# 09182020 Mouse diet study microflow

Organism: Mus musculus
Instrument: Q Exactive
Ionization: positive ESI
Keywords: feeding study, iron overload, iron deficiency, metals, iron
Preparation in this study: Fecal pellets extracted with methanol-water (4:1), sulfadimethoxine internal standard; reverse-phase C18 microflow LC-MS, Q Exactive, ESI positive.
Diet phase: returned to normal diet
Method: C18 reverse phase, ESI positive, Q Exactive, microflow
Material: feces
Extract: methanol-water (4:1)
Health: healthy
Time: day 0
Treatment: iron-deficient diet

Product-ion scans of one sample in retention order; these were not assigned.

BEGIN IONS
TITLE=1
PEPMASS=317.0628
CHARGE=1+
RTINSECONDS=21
84.0814 87
86.0970 45
162.0550 82
204.0505 81
222.0613 246
240.0718 495
248.0405 292
266.0511 916
276.0355 999
294.0461 777
END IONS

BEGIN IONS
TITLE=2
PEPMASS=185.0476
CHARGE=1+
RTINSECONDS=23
84.9603 999
102.0224 99
102.9707 170
112.0067 106
114.9566 91
115.9642 58
116.9721 70
117.9801 104
120.9812 57
125.9864 138
130.0168 711
142.0197 240
143.9969 215
144.0202 68
144.0295 380
146.0603 54
148.0267 62
151.0250 261
153.0252 540
162.0313 580
162.0537 158
167.0539 72
END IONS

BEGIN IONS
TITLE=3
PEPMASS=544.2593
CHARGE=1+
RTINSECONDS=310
382.1594 45
390.1654 57
406.1593 77
408.1750 345
422.1543 50
424.1696 106
426.1854 999
440.1649 91
444.1960 329
462.2068 321
480.2183 40
END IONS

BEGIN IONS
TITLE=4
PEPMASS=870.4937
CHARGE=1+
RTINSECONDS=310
355.2616 92
362.1707 61
380.1823 59
382.1590 68
390.1656 172
393.1506 87
396.1755 43
401.1750 47
406.1588 152
408.1759 410
411.1623 92
416.2023 49
422.1575 47
424.1702 227
426.1853 999
440.1645 71
444.1958 594
462.2060 492
462.3441 45
834.4742 59
852.4854 131
870.4913 41
END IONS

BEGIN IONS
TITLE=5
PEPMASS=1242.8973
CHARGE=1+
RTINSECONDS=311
319.2422 45
355.2633 999
373.2737 618
426.3219 254
END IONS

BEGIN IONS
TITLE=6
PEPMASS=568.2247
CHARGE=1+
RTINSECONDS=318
393.2095 239
411.2210 422
429.2310 344
447.2417 275
491.1785 43
509.1919 139
527.1988 999
527.3279 48
545.2104 244
END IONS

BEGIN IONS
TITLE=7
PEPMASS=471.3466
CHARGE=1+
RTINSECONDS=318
81.0704 105
83.0862 84
85.0290 900
86.0323 92
95.0861 190
97.1018 81
107.0861 142
109.1017 176
121.1014 203
127.1119 94
133.1016 122
135.1173 115
145.1016 114
147.1167 166
159.1167 315
161.1325 83
173.1329 111
175.1480 108
278.2198 109
380.2526 126
453.3351 112
471.3445 999
END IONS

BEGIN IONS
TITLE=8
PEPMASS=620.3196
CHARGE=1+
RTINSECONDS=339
230.0425 999
413.2666 231
620.3202 849
END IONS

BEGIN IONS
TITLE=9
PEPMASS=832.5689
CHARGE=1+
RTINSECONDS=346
155.0105 42
268.2638 63
299.2581 999
379.2244 57
422.2668 281
440.2773 391
END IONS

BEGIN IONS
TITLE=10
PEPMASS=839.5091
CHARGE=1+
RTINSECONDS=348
357.2800 82
364.1860 43
407.1621 59
408.1749 100
409.1822 296
410.1910 162
411.1981 999
425.1765 73
426.1848 74
427.1910 168
428.2004 216
429.2079 830
446.2141 72
447.2152 89
452.2240 65
803.4969 42
821.4963 48
839.5121 241
END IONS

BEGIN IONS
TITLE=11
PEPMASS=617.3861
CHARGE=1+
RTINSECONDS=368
115.0369 18
151.0761 19
175.0759 15
217.0859 16
247.0961 18
277.0894 281
525.3403 153
617.3877 999
END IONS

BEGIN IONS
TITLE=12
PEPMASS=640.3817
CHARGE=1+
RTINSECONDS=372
76.0763 285
165.0912 116
227.0814 61
229.9554 60
255.0583 61
300.0841 999
306.3155 366
324.3253 155
499.9309 79
525.7181 83
640.3824 133
END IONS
